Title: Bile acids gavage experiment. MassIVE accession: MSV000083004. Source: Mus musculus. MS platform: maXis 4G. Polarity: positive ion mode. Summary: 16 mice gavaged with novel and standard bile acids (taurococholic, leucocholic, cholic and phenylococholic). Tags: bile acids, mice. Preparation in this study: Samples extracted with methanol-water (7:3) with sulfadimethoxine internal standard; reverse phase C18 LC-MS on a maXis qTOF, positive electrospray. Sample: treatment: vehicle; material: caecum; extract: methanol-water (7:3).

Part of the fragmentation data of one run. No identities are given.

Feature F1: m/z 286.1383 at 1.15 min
m/z (Th)	82.0427	84.0832	85.0560	86.0979	95.0495	110.0365	113.0707	116.9678	122.0302	124.0533	124.0739	136.0154	136.0722	137.0613	139.0889	152.0562	153.0411	154.0240	175.1184	184.0682	201.0166	245.0373
RA	0.03	0.07	0.03	0.05	0.03	0.32	0.03	0.03	0.03	0.03	0.05	0.20	0.04	0.03	0.03	0.07	1.00	0.34	0.04	0.03	0.03	0.03

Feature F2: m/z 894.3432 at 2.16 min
m/z (Th)	246.0914	260.1972	372.1991	624.0933	710.2960	726.3657	744.3577	861.2065	877.3240	890.2526	891.3875	894.3472
RA	0.07	0.06	0.06	0.06	0.07	0.06	0.06	0.06	0.05	0.06	0.07	1.00

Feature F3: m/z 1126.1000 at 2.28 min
m/z (Th)	144.0839	146.0623	159.0914	170.0618	188.0706	189.0746	203.1410	205.0966	206.0993	235.1496	349.1440	718.0109	837.1405	922.0106	923.0234
RA	0.02	0.05	0.04	0.02	0.80	0.07	0.02	1.00	0.13	0.02	0.02	0.02	0.02	0.11	0.05

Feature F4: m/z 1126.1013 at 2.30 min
m/z (Th)	142.0668	146.0593	156.0751	159.0927	188.0698	189.0736	190.0732	205.0964	206.0317	206.1030	208.1034	367.1387	590.3204	718.3525	769.3652	922.0071
RA	0.03	0.04	0.02	0.04	0.87	0.05	0.02	1.00	0.02	0.13	0.03	0.02	0.02	0.02	0.02	0.25

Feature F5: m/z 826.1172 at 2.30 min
m/z (Th)	188.0700	189.0738	205.0948	206.1004	622.0273	623.0356	624.0234
RA	0.63	0.08	0.20	0.04	1.00	0.18	0.02

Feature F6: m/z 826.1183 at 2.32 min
m/z (Th)	146.0600	159.0901	188.0703	189.0784	203.1359	205.0957	206.0994	622.0261	623.0323	624.0289
RA	0.04	0.02	0.57	0.06	0.02	0.17	0.03	1.00	0.14	0.03

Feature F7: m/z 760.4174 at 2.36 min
m/z (Th)	155.0824	173.0884	175.1133	201.0850	204.0838	226.0758	226.1185	258.1090	276.1511	302.1253	329.1472	371.2327	373.1687	375.1629	430.1048	457.1902	501.2322	502.2252	614.3137	741.3427	758.3679	760.4193
RA	0.06	0.06	0.05	0.07	0.09	0.06	0.13	0.05	0.08	0.05	0.14	0.09	0.07	0.06	0.05	0.05	0.14	0.06	0.08	0.08	0.09	1.00

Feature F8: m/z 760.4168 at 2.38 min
m/z (Th)	129.1030	147.1109	201.0811	214.1526	226.1175	258.1115	260.1881	302.1310	329.1440	355.1625	370.2393	371.2346	373.1723	388.2577	390.1932	397.2001	483.2139	501.2298	502.2364	588.3302	614.3112	760.4178
RA	0.06	0.05	0.06	0.05	0.08	0.07	0.05	0.10	0.11	0.06	0.08	0.09	0.12	0.13	0.14	0.05	0.07	0.11	0.05	0.07	0.06	1.00

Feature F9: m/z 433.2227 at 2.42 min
m/z (Th)	110.0725	143.1215	147.1105	159.0760	185.0895	187.1447	191.1022	192.1034	197.1265	198.1296	202.1224	204.1428	213.0879	215.1376	216.0974	229.0891	231.1012	240.1372	243.1327	244.1319	326.1725	433.2188
RA	0.12	0.07	0.07	0.08	0.08	0.10	0.86	0.06	0.32	0.07	0.08	0.07	0.11	1.00	0.10	0.08	0.07	0.07	0.24	0.08	0.18	0.07

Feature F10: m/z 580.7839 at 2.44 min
m/z (Th)	110.0751	147.0766	147.1118	166.0811	173.1276	174.1284	175.1192	201.0860	201.1221	229.1141	244.0897	244.1335	249.1048	258.1368	260.1591	300.1522	301.1819	459.2578	460.2659	578.2535	578.3193	579.2813
RA	0.09	0.10	0.10	0.09	1.00	0.11	0.10	0.09	0.45	0.07	0.10	0.11	0.07	0.08	0.11	0.07	0.15	0.29	0.10	0.08	0.09	0.24

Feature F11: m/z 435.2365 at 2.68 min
m/z (Th)	129.1047	136.0758	140.0712	141.1037	159.0755	168.0696	173.0892	173.1303	175.1168	183.1491	185.0932	201.1252	203.1010	204.1036	215.1337	231.0976	244.1642	258.1453	325.1866	341.1776	358.2091	396.2239
RA	0.27	0.19	0.13	0.12	0.10	0.13	0.12	0.14	0.15	0.10	0.22	0.15	1.00	0.12	0.12	0.72	0.45	0.11	0.20	0.17	0.20	0.14

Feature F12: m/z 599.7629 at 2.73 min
m/z (Th)	136.0748	178.0727	182.0795	187.1062	203.0665	217.1188	226.0836	235.1425	241.0849	255.1303	258.1133	279.1336	310.1263	348.1153	366.1308	370.6890	371.2230	465.1941	479.2504	571.2600	597.2707	597.3421
RA	1.00	0.40	0.14	0.23	0.17	0.14	0.13	0.12	0.12	0.11	0.12	0.12	0.13	0.30	0.31	0.12	0.15	0.19	0.16	0.16	0.17	0.14

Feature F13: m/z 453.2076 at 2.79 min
m/z (Th)	86.0978	120.0819	121.0849	129.1020	147.1109	158.0909	175.1181	177.1022	178.1042	181.0985	185.1633	205.0954	206.0978	209.0905	244.0928	255.1431	272.1702	276.1340	288.0813	343.2071	344.2102	359.1165
RA	0.05	0.53	0.04	0.05	0.06	0.05	0.11	1.00	0.07	0.05	0.07	0.33	0.05	0.07	0.04	0.26	0.12	0.04	0.06	0.27	0.05	0.04

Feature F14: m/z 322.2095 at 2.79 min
m/z (Th)	84.0828	109.0772	110.0726	120.0803	135.0916	150.1152	151.1232	152.1278	163.1253	164.1315	177.1365	191.1540	219.1807	234.1961	235.1784	236.1773	236.2086	276.2035	278.2209	279.2251	280.2001	322.2115
RA	0.08	0.04	0.07	0.04	0.04	0.08	1.00	0.08	0.03	0.07	0.04	0.04	0.07	0.08	0.51	0.05	0.04	0.11	0.30	0.03	0.21	0.28

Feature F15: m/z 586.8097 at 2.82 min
m/z (Th)	110.0733	129.1031	147.1109	162.0541	187.1045	201.1195	208.0596	215.1379	229.1169	231.0960	243.1352	244.1292	247.1080	265.1154	283.1339	377.1858	378.1766	379.1334	544.7943	559.8003	572.3344	585.2959
RA	0.19	0.21	0.26	0.25	0.21	0.29	1.00	0.19	0.24	0.20	0.21	0.22	0.37	0.22	0.23	0.20	0.22	0.28	0.20	0.30	0.20	0.37

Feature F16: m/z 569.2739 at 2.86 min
m/z (Th)	104.0538	147.1140	160.0788	162.0548	190.0494	205.0989	208.0593	215.0821	215.1387	216.1407	217.0814	229.1212	231.0957	233.0956	257.1227	285.1534	311.1701	328.1956	343.1951	356.1918	357.2027	489.2669
RA	0.15	0.21	0.17	0.12	0.10	0.26	0.30	0.16	1.00	0.10	0.11	0.10	0.08	0.15	0.35	0.08	0.10	0.19	0.07	0.41	0.09	0.26

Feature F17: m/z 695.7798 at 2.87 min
m/z (Th)	120.0816	208.0589	219.1132	231.1090	272.1699	276.1331	277.1324	319.1729	343.2084	347.1704	348.1706	404.1888	424.6985	425.1972	458.2353	488.7280	489.2296	489.7289	490.2301	573.2644	630.2844	631.2872
RA	0.12	0.10	0.02	0.03	0.05	0.26	0.04	0.05	0.03	0.18	0.04	0.03	0.10	0.04	0.03	1.00	0.49	0.13	0.04	0.05	0.25	0.09

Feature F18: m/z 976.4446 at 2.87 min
m/z (Th)	208.0629	209.0644	213.1248	272.1729	290.1249	316.1437	343.2057	349.1316	471.2366	472.2325	498.2854	531.2501	549.2874	562.7706	584.3481	616.2921	766.3994	767.3162	772.3830	897.3807	973.5401	976.4522
RA	0.31	0.07	0.10	0.07	0.07	0.06	0.11	0.06	0.06	0.07	0.06	0.08	0.05	0.06	0.05	0.05	0.07	0.06	0.06	0.06	0.06	1.00

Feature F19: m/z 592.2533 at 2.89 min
m/z (Th)	120.0815	121.0841	162.0534	177.1018	191.1166	205.0957	208.0606	215.1387	219.1117	229.1521	231.1112	243.1371	272.1699	276.1325	277.1381	319.1725	343.2079	347.1691	458.2315	488.7238	489.2273	573.2589
RA	0.98	0.10	0.15	0.16	0.20	0.13	0.17	0.12	0.15	0.12	0.13	0.10	0.16	1.00	0.23	0.18	0.23	0.43	0.19	0.33	0.17	0.13

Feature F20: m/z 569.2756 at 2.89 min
m/z (Th)	187.0677	190.0497	201.1221	203.0993	205.0996	208.0596	213.1220	215.1374	216.1443	217.1187	228.1354	229.1544	233.0914	235.1117	244.1645	257.1204	285.1547	328.1960	343.1988	356.1884	384.2258	489.2642
RA	0.19	0.16	0.18	0.15	0.21	0.25	0.15	1.00	0.18	0.13	0.16	0.17	0.13	0.22	0.15	0.27	0.19	0.25	0.14	0.29	0.17	0.13

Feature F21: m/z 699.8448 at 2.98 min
m/z (Th)	129.1032	161.0872	187.1044	189.0832	213.1255	229.1541	230.1182	230.1544	231.1610	242.1835	300.1133	318.1253	330.1278	357.2507	358.2457	439.1580	469.2713	486.2076	697.2916	697.3362	698.2846	699.8473
RA	0.14	0.02	0.02	0.03	0.04	1.00	0.03	0.08	0.02	0.03	0.03	0.02	0.02	0.06	0.04	0.03	0.03	0.03	0.03	0.04	0.03	0.43

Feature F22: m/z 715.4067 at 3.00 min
m/z (Th)	110.0698	136.0743	155.0807	175.1192	187.1094	201.1176	203.1007	213.1530	215.1388	217.1143	227.1035	229.1145	230.1128	242.1491	246.1412	326.1679	327.2022	329.1797	357.1761	470.2788	600.3910	715.4079
RA	0.04	0.06	0.06	0.19	0.08	0.06	0.04	0.04	0.04	0.05	0.04	0.07	0.14	0.06	0.05	0.05	0.04	0.06	0.16	0.04	0.04	1.00

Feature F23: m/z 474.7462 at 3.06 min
m/z (Th)	86.0994	129.1024	147.0750	147.1111	173.1311	175.1161	185.0936	187.1471	188.1034	201.1227	215.1380	216.0982	222.1104	226.1206	233.1462	243.1341	244.0925	247.1245	260.1593	292.2006	293.1838	310.2094
RA	0.31	0.27	0.33	0.24	0.27	0.33	0.24	0.21	0.34	0.40	0.68	0.36	1.00	0.21	0.25	0.25	0.31	0.21	0.28	0.30	0.23	0.34

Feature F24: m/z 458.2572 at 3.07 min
m/z (Th)	110.0728	129.1042	136.0748	143.1159	147.0454	169.1319	171.1120	175.1189	197.1250	201.1218	206.1171	215.1381	229.1184	233.1274	235.1165	258.1424	294.2167	320.1971	411.2353	428.2613	440.2520	441.2530
RA	0.32	0.51	0.71	0.31	0.36	0.32	0.30	0.67	0.42	0.63	0.47	0.44	0.35	0.34	0.69	0.34	0.86	0.36	0.33	0.94	1.00	0.51

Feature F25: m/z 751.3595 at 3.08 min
m/z (Th)	129.1023	136.0755	173.1300	187.1067	188.1108	201.1186	223.1063	251.1042	270.1438	284.1217	288.1551	301.1496	302.1594	339.1658	365.1437	433.2079	434.1703	495.2944	547.2473	565.2626	566.2621	751.3638
RA	0.11	0.18	0.18	1.00	0.11	0.17	0.21	0.24	0.22	0.11	0.29	0.61	0.11	0.11	0.43	0.18	0.13	0.28	0.17	0.38	0.11	0.32

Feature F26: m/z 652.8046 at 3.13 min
m/z (Th)	129.1035	130.1049	147.1137	157.0599	187.1093	213.1231	226.0809	226.1165	244.1284	258.1417	276.1541	355.1603	357.1785	373.1718	389.2345	536.2676	544.2056	585.2446	593.7726	649.3423	650.3478	652.8041
RA	0.95	0.10	0.24	0.08	0.09	0.12	0.08	0.34	0.52	0.15	0.21	0.13	0.11	0.13	0.08	0.09	0.12	0.09	0.08	0.09	0.17	1.00

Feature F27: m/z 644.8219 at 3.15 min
m/z (Th)	186.0888	186.1225	197.0922	214.1173	215.1213	232.1403	285.1546	301.1123	316.1135	345.2196	383.1547	400.1798	416.2604	430.1548	512.1999	529.2243	530.2319	600.2994	602.3246	628.2883	641.4382	644.8215
RA	0.16	0.13	0.14	1.00	0.09	0.22	0.41	0.09	0.13	0.09	0.13	0.21	0.16	0.20	0.16	0.42	0.10	0.09	0.30	0.18	0.09	0.09

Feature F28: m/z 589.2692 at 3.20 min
m/z (Th)	86.0971	120.0786	129.1016	143.1194	147.1106	157.1338	158.1361	175.1147	185.1284	185.1640	186.1272	187.1445	189.0862	201.1231	213.1613	215.1385	239.1782	244.1300	284.1980	329.1847	418.2084	589.2637
RA	0.12	0.06	0.09	0.06	0.06	0.91	0.11	0.07	1.00	0.12	0.07	0.07	0.06	0.08	0.06	0.07	0.06	0.09	0.13	0.07	0.06	0.12

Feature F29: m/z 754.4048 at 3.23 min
m/z (Th)	136.0805	141.1053	169.0944	175.1172	185.0916	186.1232	201.1242	203.1020	229.1583	283.1391	316.1835	317.1833	340.1563	394.2093	411.2356	422.2030	423.2034	430.2301	439.2319	440.2361	598.3189	754.4111
RA	0.12	0.13	0.18	0.13	0.14	0.18	0.24	0.12	0.12	0.33	0.42	0.15	0.22	0.29	0.13	0.66	0.17	0.26	0.72	0.19	0.14	1.00

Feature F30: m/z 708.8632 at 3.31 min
m/z (Th)	159.1134	171.1126	187.1077	188.1125	201.1214	215.1376	229.1184	239.1119	245.0779	316.1490	317.1558	344.1425	415.2144	446.2549	530.2440	699.3998	700.3215	700.4021	706.3542	707.3157	707.3590	708.8675
RA	0.56	0.10	0.66	0.09	0.14	0.14	0.22	0.20	0.09	1.00	0.16	0.14	0.33	0.11	0.10	0.50	0.10	0.15	0.11	0.08	0.10	0.12

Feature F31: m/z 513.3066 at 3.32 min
m/z (Th)	86.0982	110.0697	120.0821	129.1007	136.0748	143.1169	171.1122	175.1175	197.1281	200.1369	201.1216	215.1389	228.1331	229.1215	229.1519	235.1105	265.1539	285.1502	313.2234	428.2588	429.2576	513.3104
RA	0.47	0.21	0.34	0.26	0.50	0.48	0.64	0.37	0.34	0.24	0.23	0.23	1.00	0.28	0.25	0.20	0.27	0.29	0.65	0.76	0.19	0.26

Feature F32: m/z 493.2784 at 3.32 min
m/z (Th)	86.0977	120.0788	129.1025	136.0770	143.1177	147.1145	169.1319	171.1460	173.1261	175.1214	185.1254	197.1291	200.1385	201.1237	215.1357	229.1166	229.1541	243.1281	244.1620	249.1246	279.1337	493.2770
RA	0.17	0.23	0.22	0.21	0.18	0.23	0.16	0.15	0.23	0.19	0.17	0.21	0.25	0.26	0.25	0.20	0.20	0.20	0.22	0.18	0.40	1.00

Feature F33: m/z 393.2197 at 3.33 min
m/z (Th)	84.0819	103.0584	110.0734	114.0938	120.0824	128.1065	129.1024	130.0676	131.1179	136.0753	141.1011	144.0828	146.0566	147.1157	164.0694	165.0727	166.0814	170.0612	175.1177	183.1484	185.0942	227.1097
RA	0.12	0.10	0.25	0.09	0.30	0.18	0.28	0.10	0.07	0.40	0.07	0.07	0.08	0.10	1.00	0.11	0.08	0.08	0.17	0.08	0.07	0.08

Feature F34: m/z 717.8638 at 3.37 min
m/z (Th)	136.0772	186.0876	187.0894	193.0982	194.0974	199.1779	215.1373	234.1438	271.1758	297.1535	299.1692	300.1751	357.1764	368.2253	396.2237	442.2631	532.2576	568.7749	569.2845	625.8417	715.3879	717.8730
RA	0.12	1.00	0.10	0.13	0.08	0.17	0.13	0.08	0.17	0.09	0.59	0.14	0.08	0.08	0.19	0.10	0.11	0.21	0.18	0.08	0.08	0.24

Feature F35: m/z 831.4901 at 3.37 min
m/z (Th)	101.0708	126.0569	136.0776	147.1119	159.0785	201.1221	213.1229	215.1381	227.0993	227.1729	229.0955	230.1162	244.0935	300.2121	302.1405	314.1729	427.2072	442.2709	443.2702	828.4300	829.5082	831.4953
RA	0.10	0.11	0.12	0.10	0.08	0.08	0.09	0.09	0.12	0.11	0.11	0.10	0.09	0.09	0.11	0.11	0.09	0.13	0.11	0.09	0.12	1.00

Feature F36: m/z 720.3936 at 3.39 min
m/z (Th)	101.0700	141.1011	169.0980	186.0872	226.1177	297.1544	299.1686	368.2266	396.2225	397.2249	442.2673	446.2338	483.2530	566.2934	567.2907	584.3046	585.3124	628.3398	684.8771	717.8597	718.3676	720.3957
RA	0.05	0.04	0.10	0.06	0.06	0.14	0.06	0.09	0.31	0.08	0.07	0.05	0.12	0.07	0.04	0.14	0.04	0.05	0.07	0.05	0.11	1.00

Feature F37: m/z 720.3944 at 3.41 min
m/z (Th)	101.0729	169.0959	186.0849	226.1199	228.1339	244.1315	297.1548	317.1871	368.2281	396.2220	442.2655	446.2384	472.2060	483.2543	490.2222	566.2938	569.2886	584.3045	589.2853	717.3694	718.3591	720.3954
RA	0.16	0.12	0.17	0.18	0.12	0.21	0.38	0.11	0.22	0.57	0.32	0.12	0.11	0.22	0.14	0.22	0.11	0.22	0.12	0.18	0.13	1.00

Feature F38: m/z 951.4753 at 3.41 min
m/z (Th)	136.0770	204.0812	229.1499	243.1309	278.1125	330.1294	356.2011	365.2157	391.1934	401.1630	442.2689	443.2771	452.2454	500.2353	517.2729	551.3107	569.2469	805.3810	933.4003	948.4432	948.5494	951.4760
RA	0.07	0.04	0.05	0.05	0.06	0.05	0.04	0.08	0.10	0.09	0.16	0.04	0.13	0.08	0.04	0.04	0.10	0.04	0.05	0.05	0.06	1.00

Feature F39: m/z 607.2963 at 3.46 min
m/z (Th)	101.0714	110.0728	120.0825	129.1008	147.1138	187.1420	215.1385	235.1179	237.1228	238.1255	243.1348	244.1640	259.1086	263.1385	265.1190	412.1866	550.2872	589.3286	591.2969	604.3149	605.3277	607.2979
RA	0.15	0.12	0.10	0.10	0.14	0.13	0.23	0.35	1.00	0.14	0.10	0.13	0.15	0.25	0.67	0.10	0.11	0.13	0.10	0.14	0.19	0.12

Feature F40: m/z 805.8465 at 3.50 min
m/z (Th)	136.0751	147.1107	159.0855	213.1279	215.1433	234.1337	244.1040	245.1034	407.1660	416.1749	420.2241	429.1941	464.1960	478.2750	531.2552	548.2737	562.2957	583.3109	586.3056	802.4312	803.4257	805.8460
RA	0.09	0.07	0.08	0.06	0.07	0.06	0.12	0.08	0.15	0.09	0.10	0.06	0.10	0.06	0.06	0.08	0.06	0.06	0.07	0.06	0.30	1.00

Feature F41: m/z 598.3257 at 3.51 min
m/z (Th)	136.0748	169.0970	187.1070	201.1231	203.1385	229.1168	229.1565	249.1587	254.1861	282.1802	283.1853	326.1700	342.2011	343.1999	371.2272	372.2322	379.1984	397.2061	398.2097	482.2942	510.2915	511.2956
RA	0.04	0.29	0.03	0.07	0.12	0.10	0.03	0.03	0.07	0.29	0.05	0.17	0.07	0.03	1.00	0.20	0.03	0.43	0.09	0.07	0.30	0.08

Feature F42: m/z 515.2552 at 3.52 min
m/z (Th)	104.0530	120.0819	143.1174	147.1136	171.1110	183.1474	206.0996	207.1052	229.1519	248.1591	251.1196	252.1218	259.1617	279.1154	286.1388	287.1582	288.1332	306.1416	349.2041	442.2762	446.2611	447.2614
RA	0.17	0.30	0.23	0.08	0.14	0.07	0.27	0.08	0.07	0.15	1.00	0.17	0.08	0.29	0.09	0.11	0.09	0.09	0.07	0.22	0.41	0.08

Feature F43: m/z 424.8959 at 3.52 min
m/z (Th)	86.0975	102.0544	110.0694	120.0800	129.1018	130.0668	147.1149	159.0931	175.1197	186.1228	201.1242	202.0840	204.1346	215.1366	226.1158	231.0989	233.0970	235.1069	243.1395	263.1390	317.2162	354.1688
RA	0.18	0.18	0.24	0.31	0.65	0.21	0.45	0.24	0.22	0.28	0.24	0.32	1.00	0.38	0.35	0.22	0.17	0.17	0.17	0.25	0.34	0.18

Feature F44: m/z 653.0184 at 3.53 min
m/z (Th)	143.1181	171.1133	172.1156	200.1379	231.0960	244.1655	325.1846	358.2077	402.6971	435.2374	459.2417	465.2057	493.2037	500.7604	509.7618	568.3444	569.3469	595.9811	596.3140	639.3807	640.3872	653.0255
RA	0.89	1.00	0.11	0.13	0.18	0.41	0.19	0.15	0.12	0.11	0.14	0.11	0.31	0.14	0.17	0.73	0.30	0.12	0.17	0.31	0.18	0.10

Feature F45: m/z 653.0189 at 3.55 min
m/z (Th)	143.1177	171.1120	244.1647	346.1533	358.2059	393.6896	402.6965	435.2396	459.2384	493.2027	500.7538	568.3424	569.3432	574.2859	595.9838	596.3186	596.6522	639.3809	640.3835	650.8450	651.3477	653.0211
RA	0.27	0.34	0.14	0.07	0.06	0.06	0.07	0.07	0.09	0.11	0.08	0.32	0.10	0.06	0.27	0.26	0.16	0.17	0.06	1.00	0.63	0.11

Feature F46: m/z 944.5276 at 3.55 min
m/z (Th)	175.1228	215.1384	227.1656	228.1411	229.1162	245.1394	279.1307	344.1802	380.1867	392.1660	428.2140	521.1038	558.2774	585.3055	587.3129	639.3324	642.3358	763.3524	940.5220	941.4724	942.5330	944.5285
RA	0.07	0.03	0.03	0.05	0.03	0.04	0.03	0.03	0.03	0.03	0.03	0.03	0.03	0.04	0.03	0.05	0.03	0.03	0.03	0.05	0.03	1.00

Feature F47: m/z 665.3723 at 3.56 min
m/z (Th)	147.1107	173.1280	187.1458	201.1234	215.1391	219.1337	228.1336	229.1140	229.1553	243.1444	258.1460	300.1659	302.1468	330.1622	360.1726	541.3523	603.3160	622.0286	662.3405	662.4096	663.3336	663.4040
RA	0.27	0.27	0.33	1.00	0.24	0.28	0.23	0.70	0.28	0.25	0.24	0.29	0.26	0.28	0.24	0.27	0.25	0.23	0.30	0.39	0.50	0.25

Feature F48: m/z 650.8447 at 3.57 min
m/z (Th)	143.1182	171.1131	230.0754	232.1400	244.1632	345.2196	359.1172	402.7000	458.3086	459.2429	488.1637	493.2020	536.3047	568.3426	569.3437	595.9850	596.3214	639.3804	640.3867	642.3357	642.8336	650.8452
RA	0.19	0.20	0.06	0.05	0.10	0.04	0.05	0.04	0.07	0.05	0.04	0.05	0.04	0.15	0.05	0.07	0.05	0.09	0.05	0.06	0.05	1.00

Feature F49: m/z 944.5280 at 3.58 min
m/z (Th)	110.0697	186.0806	187.1057	199.1444	201.1191	213.1314	226.1250	229.1606	243.1049	245.1307	259.1582	387.1851	451.2230	509.2874	514.2713	544.3327	640.3295	696.3494	940.4617	941.5092	942.5306	944.5286
RA	0.07	0.07	0.08	0.06	0.08	0.08	0.08	0.08	0.06	0.09	0.09	0.08	0.06	0.07	0.06	0.06	0.07	0.08	0.07	0.10	0.10	1.00

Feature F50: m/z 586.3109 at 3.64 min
m/z (Th)	86.0978	136.0757	147.1123	171.1100	183.1494	199.1773	201.1252	211.1430	215.1354	227.1026	229.1560	243.1048	249.1596	250.1616	260.1978	277.1516	282.1799	326.1701	342.1295	375.2195	396.2252	413.2070
RA	0.17	0.76	0.26	0.11	0.58	0.12	0.13	0.27	0.19	0.10	0.12	0.12	1.00	0.20	0.32	0.50	0.17	0.17	0.11	0.15	0.11	0.17

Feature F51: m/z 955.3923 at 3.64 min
m/z (Th)	301.1040	430.1436	477.2695	545.1836	546.1816	632.2023	715.2462	733.2441	741.3484	786.2773	787.2842	804.2878	805.2955	894.3439	895.3445	896.3433	917.3732	952.4637	952.5236	953.4174	953.4860	955.4017
RA	0.15	0.25	0.34	0.21	0.23	0.38	0.22	0.16	0.16	0.49	0.19	0.36	0.17	1.00	0.34	0.17	0.51	0.24	0.15	0.16	0.26	0.40

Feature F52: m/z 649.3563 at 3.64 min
m/z (Th)	141.1034	143.1177	169.0968	169.1311	171.1127	187.0711	197.1289	215.1373	228.0958	228.1330	268.1679	284.1949	357.2502	371.2275	372.2312	375.1516	474.1817	494.9601	495.2928	561.2146	647.3453	649.3505
RA	0.23	1.00	0.42	0.32	0.81	0.29	0.41	0.27	0.29	0.32	0.32	0.46	0.25	0.24	0.22	0.24	0.31	0.25	0.23	0.36	0.41	0.35

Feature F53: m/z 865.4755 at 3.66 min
m/z (Th)	171.1095	215.1378	229.1569	245.1840	263.1279	284.1964	326.2050	371.2301	440.2469	477.2661	511.2910	514.2851	529.2955	530.3007	658.3423	659.3340	844.4174	862.4504	863.0146	863.3804	863.4498	865.4843
RA	0.31	0.79	0.20	0.13	0.13	0.69	0.14	0.40	0.26	0.20	0.15	0.14	0.33	0.13	0.49	0.14	0.20	0.46	0.18	0.13	0.59	1.00

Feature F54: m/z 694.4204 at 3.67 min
m/z (Th)	110.0722	120.0815	136.0754	173.1287	185.1270	214.1508	223.1553	229.1160	230.1184	242.1497	243.1288	246.1829	251.1490	252.1485	263.1400	361.1970	379.2071	444.2731	464.2936	492.2899	563.3262	694.4216
RA	0.28	0.30	0.18	0.20	0.21	0.16	0.49	0.20	0.21	0.33	0.17	0.17	1.00	0.26	0.19	0.55	0.53	0.24	0.21	0.34	0.44	0.80

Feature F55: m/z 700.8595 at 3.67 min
m/z (Th)	129.1032	136.0801	157.0985	171.1167	183.1492	201.1169	213.1259	215.1372	219.1323	229.1531	230.1565	244.0881	245.1888	249.1605	277.1533	316.1821	358.2136	374.2050	437.1809	476.2172	558.3249	698.3187
RA	0.04	0.04	0.05	0.04	0.07	0.04	0.04	0.08	0.12	1.00	0.13	0.03	0.04	0.11	0.09	0.13	0.05	0.04	0.03	0.04	0.04	0.04

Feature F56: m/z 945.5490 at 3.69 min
m/z (Th)	183.1473	195.0737	213.1340	216.0977	218.0962	243.1306	263.1355	270.1479	301.1473	315.1548	343.1744	358.1533	444.2595	473.2240	475.2238	511.2844	527.2177	649.3176	661.3022	726.3346	943.4705	945.5516
RA	0.05	0.04	0.04	0.06	0.04	0.08	0.07	0.04	0.06	0.04	0.04	0.04	0.04	0.04	0.05	0.04	0.04	0.04	0.10	0.05	0.06	1.00

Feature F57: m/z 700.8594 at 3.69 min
m/z (Th)	143.1186	147.0736	175.1185	183.1508	211.1467	213.1241	215.1395	219.1333	229.1535	230.1548	231.1665	243.1322	244.1233	245.1124	249.1564	277.1550	316.1867	341.2121	374.2023	471.2523	487.2897	700.8682
RA	0.05	0.04	0.05	0.04	0.05	0.05	0.10	0.08	1.00	0.12	0.04	0.05	0.05	0.05	0.09	0.08	0.12	0.04	0.04	0.05	0.10	0.04

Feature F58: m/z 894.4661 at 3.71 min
m/z (Th)	147.1132	187.1058	215.1378	316.1829	344.1783	360.2212	411.2639	429.2665	540.2925	558.3130	559.3207	639.3701	657.3766	658.3835	768.4328	769.4169	786.4232	787.4133	788.4363	891.4830	892.4547	894.4714
RA	0.23	0.12	0.28	0.21	0.18	0.20	0.28	0.15	0.13	0.41	0.28	0.13	0.42	0.19	0.10	0.13	0.51	0.30	0.11	0.16	0.53	1.00

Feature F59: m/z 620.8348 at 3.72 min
m/z (Th)	86.0989	120.0815	143.1170	171.1133	187.0713	199.1777	200.1392	201.1232	228.1336	229.1144	229.1534	244.1253	263.1368	286.1393	300.1519	301.1538	341.2176	395.2322	413.2358	480.2488	489.3054	559.3146
RA	0.32	0.20	0.48	0.35	0.17	0.16	0.89	0.33	0.43	0.16	0.16	0.26	0.36	0.37	0.67	0.17	1.00	0.16	0.19	0.15	0.18	0.17

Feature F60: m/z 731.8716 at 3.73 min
m/z (Th)	120.0819	136.0760	187.1122	200.1796	201.1224	215.1358	229.1233	229.1535	232.1516	244.1310	313.1880	316.1489	334.1343	472.2306	671.8620	672.3574	672.8459	713.8689	714.3695	729.4335	729.4704	731.8807
RA	0.40	0.30	0.37	0.20	0.20	0.23	0.31	0.63	0.28	0.25	0.21	0.23	0.25	0.25	0.44	0.46	0.31	0.33	0.26	0.24	0.22	1.00

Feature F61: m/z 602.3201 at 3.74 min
m/z (Th)	86.0985	120.0832	129.1043	136.0764	157.1328	159.1152	183.1504	185.1292	187.1071	187.1450	201.0849	215.1383	229.1212	229.1527	230.1503	243.1324	244.1298	263.1383	314.1715	357.1737	358.1580	542.2780
RA	0.36	0.38	0.27	0.28	1.00	0.30	0.19	0.58	0.22	0.23	0.25	0.34	0.27	0.42	0.23	0.42	0.22	0.21	0.41	0.22	0.31	0.18

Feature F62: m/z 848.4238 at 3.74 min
m/z (Th)	86.0990	147.1141	215.1036	215.1408	218.1457	263.1372	328.1821	429.1978	430.2032	443.2116	444.2171	487.2541	514.2843	515.2767	542.2823	543.2888	544.2825	808.0089	844.4763	845.4080	845.4663	846.4805
RA	0.09	0.07	0.12	0.06	0.06	0.06	0.18	0.23	0.08	0.54	0.10	0.09	0.22	0.10	1.00	0.34	0.05	0.12	0.40	0.06	0.35	0.28

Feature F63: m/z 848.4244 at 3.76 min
m/z (Th)	175.1208	204.0911	263.1381	347.1395	359.2039	425.2078	429.2088	440.1248	443.2113	458.2690	477.2692	487.2440	514.2763	542.2847	543.2860	563.2251	588.2762	621.3309	808.0173	844.4750	845.4720	846.4714
RA	0.14	0.23	0.12	0.13	0.33	0.20	0.12	0.12	0.53	0.18	0.11	0.11	0.29	0.76	0.18	0.11	0.12	0.11	0.16	0.84	1.00	0.56
